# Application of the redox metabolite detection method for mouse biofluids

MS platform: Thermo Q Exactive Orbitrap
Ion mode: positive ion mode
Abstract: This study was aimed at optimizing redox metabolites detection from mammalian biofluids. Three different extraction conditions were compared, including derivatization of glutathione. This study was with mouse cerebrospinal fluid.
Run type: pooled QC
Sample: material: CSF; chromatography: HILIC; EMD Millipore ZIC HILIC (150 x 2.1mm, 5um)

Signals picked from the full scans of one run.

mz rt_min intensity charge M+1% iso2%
84.044 6.33 2.8e4 - - -
118.050 6.33 1.7e4 - - -
176.037 6.35 4.2e4 - - -
234.144 6.35 3.9e4 - - -
155.154 6.35 3.2e4 - - -
158.117 6.35 2.2e4 - - -
214.191 6.35 2.0e4 - - -
113.023 6.35 1.8e4 - - -
176.113 6.35 1.8e4 - - -
189.039 6.38 9.1e4 - - -
566.941 6.38 4.7e4 - - -
333.092 6.38 2.8e4 - - -
684.612 6.38 2.7e4 - - -
238.180 6.38 2.3e4 - - -
142.086 6.38 2.3e4 - - -
318.950 6.41 8.2e4 - - -
384.978 6.41 6.3e4 - - -
162.112 6.41 3.2e4 - - -
361.222 6.41 1.7e4 - - -
186.944 6.43 3.5e4 - - -
129.018 6.43 3.0e4 - - -
850.781 6.43 2.4e4 - - -
191.128 6.43 1.9e4 - - -
332.999 6.46 2.9e4 - - -
175.112 6.46 2.2e4 - - -
87.044 6.46 2.1e4 - - -
137.132 6.46 1.8e4 - - -
230.175 6.46 1.7e4 - - -
137.096 6.46 1.5e4 - - -
256.092 6.48 8.3e4 - - -
488.300 6.48 3.4e4 - - -
212.212 6.48 3.2e4 - - -
538.004 6.48 3.1e4 - - -
199.063 6.48 3.0e4 - - -
189.148 6.48 2.9e4 - - -
143.081 6.48 2.9e4 - - -
74.099 6.48 2.6e4 - - -
489.361 6.48 2.5e4 - - -
279.180 6.48 2.3e4 - - -
205.137 6.48 2.3e4 - - -
239.128 6.48 2.3e4 - - -
193.159 6.48 2.2e4 - - -
878.811 6.48 2.1e4 - - -
848.767 6.48 2.1e4 - - -
336.105 6.48 2.1e4 - - -
477.397 6.48 2.0e4 - - -
177.112 6.48 1.9e4 - - -
138.055 6.51 9.3e4 - - -
245.096 6.51 2.7e4 - - -
686.199 6.51 2.4e4 - - -
194.102 6.51 2.1e4 - - -
169.170 6.56 3.0e4 - - -
556.441 6.56 2.5e4 - - -
227.200 6.56 1.9e4 - - -
354.284 6.56 1.7e4 - - -
126.066 6.56 1.7e4 - - -
116.016 6.56 1.6e4 - - -
236.998 6.58 9.1e4 - - -
435.300 6.58 4.9e4 - - -
225.196 6.58 2.8e4 - - -
212.164 6.58 2.4e4 - - -
415.098 6.58 2.0e4 - - -
557.246 6.58 1.9e4 - - -
266.074 6.61 7.4e4 - - -
222.097 6.61 5.2e4 - - -
358.980 6.61 4.2e4 - - -
245.160 6.61 3.9e4 - - -
364.136 6.61 2.9e4 - - -
433.108 6.61 2.8e4 - - -
277.179 6.61 2.7e4 - - -
487.178 6.61 2.5e4 - - -
217.107 6.61 2.4e4 - - -
122.096 6.61 2.4e4 - - -
364.342 6.61 2.0e4 - - -
326.378 6.61 1.9e4 - - -
143.040 6.63 3.5e4 - - -
181.122 6.63 2.6e4 - - -
217.068 6.63 2.4e4 - - -
220.133 6.63 2.2e4 - - -
930.844 6.63 2.2e4 - - -
166.071 6.63 1.7e4 - - -
176.092 6.63 1.7e4 - - -
242.284 6.63 1.6e4 - - -
246.094 6.66 3.9e4 - - -
193.002 6.66 2.3e4 - - -
214.071 6.66 2.1e4 - - -
326.146 6.66 1.7e4 - - -
554.980 6.68 3.2e4 - - -
452.394 6.68 2.3e4 - - -
200.016 6.68 2.0e4 - - -
296.982 6.68 1.8e4 - - -
283.225 6.68 1.6e4 - - -
224.113 6.71 9.0e4 - - -
157.061 6.71 8.9e4 - - -
144.987 6.71 4.5e4 - - -
247.042 6.71 3.5e4 - - -
665.014 6.71 3.1e4 - - -
245.076 6.71 2.5e4 - - -
321.093 6.71 2.3e4 - - -
168.138 6.71 2.3e4 - - -
170.117 6.71 2.1e4 - - -
319.284 6.71 1.8e4 - - -
232.081 6.73 3.6e4 - - -
466.980 6.73 2.6e4 - - -
126.091 6.73 2.1e4 - - -
203.143 6.73 2.0e4 - - -
195.138 6.73 1.9e4 - - -
270.315 6.73 1.8e4 - - -
340.971 6.76 5.5e4 - - -
126.055 6.76 3.1e4 - - -
123.080 6.76 3.0e4 - - -
195.061 6.76 2.2e4 - - -
186.196 6.76 2.0e4 - - -
206.102 6.76 1.9e4 - - -
221.074 6.76 1.8e4 - - -
267.058 6.78 6.3e4 - - -
190.972 6.78 3.0e4 - - -
577.413 6.78 2.2e4 - - -
221.138 6.78 1.9e4 - - -
157.122 6.81 3.4e4 - - -
148.097 6.81 3.2e4 - - -
251.034 6.81 2.8e4 - - -
188.129 6.81 2.5e4 - - -
184.108 6.81 2.1e4 - - -
208.081 6.81 2.1e4 - - -
196.126 6.81 1.8e4 - - -
367.143 6.83 5.8e4 - - -
152.057 6.83 4.6e4 - - -
760.218 6.83 2.5e4 - - -
211.180 6.83 2.3e4 - - -
164.136 6.83 2.3e4 - - -
207.018 6.83 2.0e4 - - -
418.948 6.83 2.0e4 - - -
160.097 6.83 1.9e4 - - -
194.154 6.83 1.9e4 - - -
510.311 6.83 1.6e4 - - -
166.107 6.86 4.6e4 - - -
178.035 6.86 3.8e4 - - -
314.146 6.86 2.5e4 - - -
202.119 6.86 2.3e4 - - -
159.065 6.86 2.1e4 - - -
128.034 6.86 2.0e4 - - -
200.201 6.86 1.8e4 - - -
489.361 6.86 1.7e4 - - -
186.076 6.88 3.7e4 - - -
303.082 6.88 3.2e4 - - -
469.017 6.88 3.1e4 - - -
109.101 6.88 2.8e4 - - -
250.092 6.88 2.7e4 - - -
140.107 6.88 1.9e4 - - -
199.071 6.91 5.1e4 - - -
251.070 6.91 2.3e4 - - -
182.190 6.93 5.8e4 - - -
448.349 6.93 3.7e4 - - -
400.305 6.93 2.9e4 - - -
614.482 6.93 2.7e4 - - -
155.010 6.93 2.5e4 - - -
550.217 6.93 2.4e4 - - -
172.141 6.93 2.4e4 - - -
74.098 6.93 2.3e4 - - -
408.368 6.93 2.2e4 - - -
580.322 6.93 2.0e4 - - -
307.113 6.93 1.9e4 - - -
477.397 6.93 1.8e4 - - -
133.101 6.93 1.5e4 - - -
244.079 6.96 9.4e4 - - -
414.006 6.96 6.9e4 - - -
418.961 6.96 6.7e4 - - -
387.103 6.96 3.4e4 - - -
84.044 6.96 3.3e4 - - -
191.111 6.96 2.9e4 - - -
535.265 6.96 2.7e4 - - -
239.064 6.96 2.7e4 - - -
157.170 6.96 2.5e4 - - -
112.039 6.96 2.1e4 - - -
256.175 6.96 2.1e4 - - -
204.123 6.96 2.0e4 - - -
91.054 6.96 1.8e4 - - -
143.082 6.96 1.7e4 - - -
203.139 6.98 9.5e4 - - -
139.018 6.98 8.3e4 - - -
456.162 6.98 6.9e4 - - -
243.170 6.98 6.1e4 - - -
175.071 6.98 4.3e4 - - -
493.349 6.98 4.2e4 - - -
197.053 6.98 3.5e4 - - -
111.055 6.98 2.9e4 - - -
158.045 6.98 2.6e4 - - -
99.055 6.98 2.5e4 - - -
270.217 6.98 2.4e4 - - -
177.112 6.98 2.4e4 - - -
247.226 6.98 2.3e4 - - -
273.048 6.98 2.1e4 - - -
684.611 6.98 2.0e4 - - -
195.138 6.98 1.9e4 - - -
129.102 7.01 4.0e4 - - -
140.118 7.01 3.2e4 - - -
118.050 7.01 2.2e4 - - -
142.086 7.01 2.1e4 - - -
413.265 7.01 1.8e4 - - -
196.980 7.03 5.2e4 - - -
224.083 7.03 1.6e4 - - -
123.097 7.06 3.0e4 - - -
145.024 7.08 3.8e4 - - -
138.091 7.08 2.4e4 - - -
556.441 7.08 2.3e4 - - -
234.982 7.08 2.3e4 - - -
195.038 7.08 2.1e4 - - -
291.082 7.08 1.9e4 - - -
213.185 7.08 1.7e4 - - -
293.174 7.08 1.7e4 - - -
200.201 7.08 1.6e4 - - -
72.081 7.11 6.5e4 - - -
177.051 7.11 4.5e4 - - -
240.109 7.11 3.8e4 - - -
144.927 7.11 2.9e4 - - -
280.162 7.11 2.4e4 - - -
175.043 7.11 2.1e4 - - -
546.463 7.11 2.0e4 - - -
159.065 7.11 2.0e4 - - -
452.394 7.11 1.9e4 - - -
218.987 7.11 1.8e4 - - -
144.102 7.11 1.8e4 - - -
156.987 7.13 5.6e4 - - -
124.039 7.13 3.0e4 - - -
229.199 7.13 2.7e4 - - -
180.110 7.13 1.8e4 - - -
87.044 7.13 1.7e4 - - -
405.299 7.16 3.2e4 - - -
103.039 7.16 2.4e4 - - -
354.285 7.16 2.0e4 - - -
156.102 7.16 1.7e4 - - -
189.073 7.18 5.2e4 - - -
243.965 7.18 3.5e4 - - -
557.246 7.18 3.3e4 - - -
146.081 7.18 3.0e4 - - -
299.085 7.18 2.3e4 - - -
202.071 7.18 2.1e4 - - -
326.146 7.18 2.1e4 - - -
125.038 7.18 2.0e4 - - -
137.025 7.18 1.8e4 - - -
149.071 7.18 1.6e4 - - -
223.169 7.18 1.6e4 - - -
215.035 7.21 2.8e4 - - -
158.118 7.21 2.5e4 - - -
832.238 7.21 1.9e4 - - -
261.108 7.23 3.7e4 - - -
291.252 7.23 3.0e4 - - -
213.048 7.23 2.3e4 - - -
549.412 7.23 2.3e4 - - -
223.096 7.23 2.0e4 - - -
199.133 7.23 1.7e4 - - -
113.107 7.26 7.6e4 - - -
285.058 7.26 2.9e4 - - -
193.008 7.26 2.5e4 - - -
341.397 7.26 2.2e4 - - -
317.149 7.26 2.1e4 - - -
489.360 7.26 2.0e4 - - -
157.170 7.26 1.7e4 - - -
238.180 7.26 1.5e4 - - -
521.381 7.28 4.6e4 - - -
215.164 7.28 2.7e4 - - -
74.060 7.28 2.4e4 - - -
365.006 7.28 2.4e4 - - -
752.513 7.28 2.2e4 - - -
277.103 7.28 2.0e4 - - -
222.112 7.28 1.9e4 - - -
220.133 7.28 1.8e4 - - -
354.102 7.31 2.2e4 - - -
128.034 7.31 1.9e4 - - -
333.299 7.31 1.7e4 - - -
172.980 7.33 3.0e4 - - -
254.971 7.33 3.0e4 - - -
185.117 7.33 2.8e4 - - -
196.126 7.33 2.2e4 - - -
355.116 7.33 1.9e4 - - -
364.136 7.33 1.6e4 - - -
245.065 7.36 3.8e4 - - -
203.143 7.36 1.9e4 - - -
250.092 7.36 1.8e4 - - -
116.107 7.36 1.8e4 - - -
252.009 7.39 6.6e4 - - -
90.091 7.39 5.6e4 - - -
98.984 7.39 5.2e4 - - -
239.063 7.39 4.7e4 - - -
122.089 7.39 3.1e4 - - -
257.026 7.41 5.4e4 - - -
119.034 7.41 3.1e4 - - -
82.014 7.41 3.0e4 - - -
214.253 7.41 2.3e4 - - -
163.112 7.41 1.7e4 - - -
246.001 7.44 5.6e4 - - -
422.195 7.44 4.5e4 - - -
119.049 7.44 4.4e4 - - -
162.040 7.44 3.7e4 - - -
236.072 7.44 3.1e4 - - -
155.154 7.44 2.5e4 - - -
185.154 7.44 2.4e4 - - -
269.074 7.44 2.2e4 - - -
349.087 7.44 2.1e4 - - -
166.086 7.44 2.1e4 - - -
364.342 7.44 2.1e4 - - -
118.050 7.44 1.8e4 - - -
556.441 7.44 1.7e4 - - -
115.123 7.46 6.4e4 - - -
121.087 7.46 3.5e4 - - -
219.097 7.46 3.5e4 - - -
314.146 7.46 2.5e4 - - -
79.021 7.46 2.5e4 - - -
175.058 7.46 2.4e4 - - -
120.089 7.46 2.0e4 - - -
124.089 7.46 1.9e4 - - -
221.074 7.46 1.7e4 - - -
127.076 7.49 8.3e4 - - -
194.113 7.49 2.1e4 - - -
156.074 7.51 6.5e4 - - -
147.044 7.51 4.7e4 - - -
112.039 7.51 2.0e4 - - -
158.190 7.51 1.6e4 - - -
150.076 7.54 3.5e4 - - -
418.961 7.54 2.1e4 - - -
213.185 7.54 1.8e4 - - -
221.138 7.54 1.5e4 - - -
173.081 7.56 3.8e4 - - -
144.096 7.56 2.9e4 - - -
220.081 7.56 2.6e4 - - -
123.044 7.59 7.7e4 - - -
241.154 7.59 7.1e4 - - -
450.022 7.59 6.4e4 - - -
449.038 7.59 6.2e4 - - -
277.040 7.59 4.0e4 - - -
225.196 7.59 2.5e4 - - -
172.141 7.59 2.3e4 - - -
129.091 7.59 2.2e4 - - -
271.023 7.59 2.2e4 - - -
169.086 7.59 2.2e4 - - -
277.237 7.59 2.0e4 - - -
116.107 7.59 1.9e4 - - -
84.044 7.59 1.6e4 - - -
197.975 7.61 5.6e4 - - -
251.988 7.61 4.8e4 - - -
488.300 7.61 2.6e4 - - -
180.110 7.61 2.3e4 - - -
201.051 7.61 2.3e4 - - -
234.148 7.61 2.1e4 - - -
132.066 7.61 2.0e4 - - -
307.065 7.64 2.0e4 - - -
212.164 7.64 1.9e4 - - -
127.050 7.64 1.8e4 - - -
131.162 7.66 8.2e4 - - -
218.987 7.66 5.0e4 - - -
234.134 7.66 2.0e4 - - -
254.024 7.66 2.0e4 - - -
326.146 7.66 2.0e4 - - -
156.102 7.66 1.8e4 - - -
296.072 7.69 3.2e4 - - -
175.071 7.69 2.9e4 - - -
546.463 7.69 2.5e4 - - -
172.060 7.69 1.9e4 - - -
146.081 7.71 7.7e4 - - -
143.081 7.71 5.8e4 - - -
141.051 7.71 4.7e4 - - -
539.163 7.71 2.8e4 - - -
164.136 7.71 2.6e4 - - -
277.103 7.71 2.4e4 - - -
118.065 7.71 2.2e4 - - -
233.063 7.71 2.1e4 - - -
329.061 7.74 4.1e4 - - -
171.076 7.74 3.0e4 - - -
200.201 7.76 2.1e4 - - -
319.077 7.76 1.9e4 - - -
441.022 7.76 1.8e4 - - -
229.154 7.79 6.5e4 - - -
422.027 7.79 5.8e4 - - -
148.982 7.79 5.1e4 - - -
628.550 7.79 3.5e4 - - -
74.098 7.79 1.9e4 - - -
161.092 7.81 7.0e4 - - -
423.011 7.81 6.4e4 - - -
266.961 7.81 3.3e4 - - -
312.362 7.81 2.2e4 - - -
372.065 7.81 2.2e4 - - -
285.200 7.81 2.2e4 - - -
183.138 7.81 2.1e4 - - -
239.102 7.81 2.1e4 - - -
250.029 7.81 1.9e4 - - -
247.165 7.81 1.7e4 - - -
224.977 7.84 3.8e4 - - -
157.086 7.84 2.6e4 - - -
234.982 7.84 2.4e4 - - -
189.148 7.84 2.4e4 - - -
239.128 7.84 2.0e4 - - -
321.092 7.84 2.0e4 - - -
100.039 7.84 2.0e4 - - -
126.895 7.86 2.7e4 - - -
372.318 7.86 2.2e4 - - -
177.112 7.86 2.2e4 - - -
222.112 7.86 2.1e4 - - -
207.061 7.86 2.0e4 - - -
155.010 7.89 4.3e4 - - -
